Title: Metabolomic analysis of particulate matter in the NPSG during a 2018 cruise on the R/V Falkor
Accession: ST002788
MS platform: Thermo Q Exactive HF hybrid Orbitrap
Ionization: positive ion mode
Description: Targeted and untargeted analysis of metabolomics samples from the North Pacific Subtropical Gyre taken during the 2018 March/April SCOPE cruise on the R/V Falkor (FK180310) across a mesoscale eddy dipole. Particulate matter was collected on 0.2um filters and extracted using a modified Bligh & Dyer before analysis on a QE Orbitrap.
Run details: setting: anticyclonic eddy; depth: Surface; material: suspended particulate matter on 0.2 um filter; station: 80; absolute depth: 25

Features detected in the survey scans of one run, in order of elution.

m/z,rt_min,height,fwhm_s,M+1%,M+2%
275.149,10.41,4.0e4,24,-,-
346.186,10.41,4.0e4,10,-,-
327.180,10.41,3.8e4,19,-,-
140.107,10.41,3.4e4,8,-,-
336.326,10.41,3.2e4,16,-,-
273.133,10.43,6.4e4,338,-,-
216.086,10.43,6.0e4,82,-,-
84.056,10.43,4.9e4,34,-,-
313.044,10.43,4.5e4,44,-,-
192.102,10.43,4.1e4,32,-,-
404.228,10.43,4.0e4,27,-,-
279.159,10.43,3.6e4,9,-,-
151.112,10.44,1.1e5,398,-,-
261.134,10.44,5.5e4,202,-,-
138.055,10.44,4.0e4,9,-,-
188.092,10.44,3.9e4,20,-,-
227.091,10.44,3.8e4,7,-,-
397.973,10.44,3.5e4,5,-,-
93.041,10.47,4.1e4,47,-,-
185.026,10.47,4.0e4,16,-,-
225.043,10.47,3.9e4,6,-,-
272.186,10.47,3.5e4,10,-,-
378.213,10.49,1.2e5,208,-,-
352.233,10.49,5.0e4,155,-,-
71.050,10.49,4.3e4,12,-,-
87.056,10.49,3.7e4,22,-,-
357.191,10.49,3.0e4,5,-,-
166.144,10.49,2.8e4,4,-,-
259.008,10.50,4.6e4,16,-,-
232.191,10.50,4.1e4,30,-,-
137.063,10.52,4.8e4,38,-,-
97.040,10.52,4.3e4,30,-,-
207.102,10.52,3.8e4,25,-,-
216.006,10.52,3.3e4,13,-,-
159.065,10.52,3.1e4,10,-,-
157.123,10.56,3.9e4,6,-,-
175.071,10.58,5.8e4,13,-,-
396.970,10.58,5.6e4,165,-,-
357.099,10.58,4.9e4,52,-,-
197.081,10.58,3.1e4,5,-,-
227.276,10.58,2.9e4,6,-,-
285.030,10.59,8.3e4,68,-,-
373.094,10.59,6.2e4,68,-,-
249.185,10.59,3.4e4,7,-,-
318.155,10.59,3.3e4,4,-,-
139.087,10.59,3.1e4,10,-,-
142.086,10.59,2.8e4,5,-,-
286.165,10.61,3.5e4,8,-,-
75.100,10.61,3.3e4,12,-,-
159.077,10.62,1.3e5,14,-,-
216.123,10.62,3.8e4,32,-,-
161.133,10.62,3.7e4,11,-,-
376.233,10.65,9.2e4,202,-,-
207.073,10.65,5.2e4,26,-,-
191.107,10.65,5.1e4,77,-,-
253.180,10.65,4.0e4,49,-,-
264.181,10.65,3.8e4,22,-,-
142.123,10.65,3.7e4,9,-,-
176.103,10.67,1.5e5,12,-,-
136.022,10.67,4.2e4,18,-,-
346.186,10.67,3.6e4,16,-,-
285.133,10.67,3.4e4,8,-,-
376.197,10.67,3.2e4,6,-,-
95.050,10.68,7.7e4,26,-,-
408.259,10.68,4.0e4,31,-,-
410.239,10.68,3.8e4,11,-,-
310.311,10.68,3.8e4,16,-,-
143.067,10.70,7.6e4,99,-,-
259.031,10.71,1.8e5,13,-,-
287.149,10.71,4.8e4,82,-,-
138.055,10.71,3.3e4,10,-,-
102.055,10.73,1.6e5,15,-,-
211.057,10.73,1.5e5,12,-,-
338.218,10.73,5.1e4,200,-,-
214.108,10.73,3.7e4,6,-,-
273.170,10.73,3.6e4,5,-,-
88.051,10.73,3.3e4,8,-,-
63.064,10.75,1.9e5,103,-,-
252.083,10.75,1.3e5,13,-,-
233.039,10.75,5.1e4,7,-,-
157.029,10.75,4.5e4,41,-,-
185.154,10.75,4.4e4,104,-,-
337.205,10.75,4.0e4,59,-,-
335.189,10.75,4.0e4,9,-,-
96.089,10.75,4.0e4,23,-,-
85.029,10.75,4.0e4,40,-,-
206.103,10.75,3.9e4,6,-,-
295.191,10.75,3.3e4,16,-,-
271.117,10.75,3.2e4,5,-,-
292.063,10.76,6.8e4,10,-,-
166.144,10.76,3.9e4,9,-,-
244.191,10.76,3.8e4,18,-,-
313.165,10.76,3.8e4,9,-,-
259.008,10.76,3.6e4,9,-,-
357.191,10.78,2.9e4,6,-,-
122.105,10.81,3.5e4,7,-,-
139.087,10.82,3.1e4,10,-,-
157.170,10.84,3.4e4,15,-,-
188.092,10.84,3.1e4,12,-,-
418.244,10.85,3.7e4,12,-,-
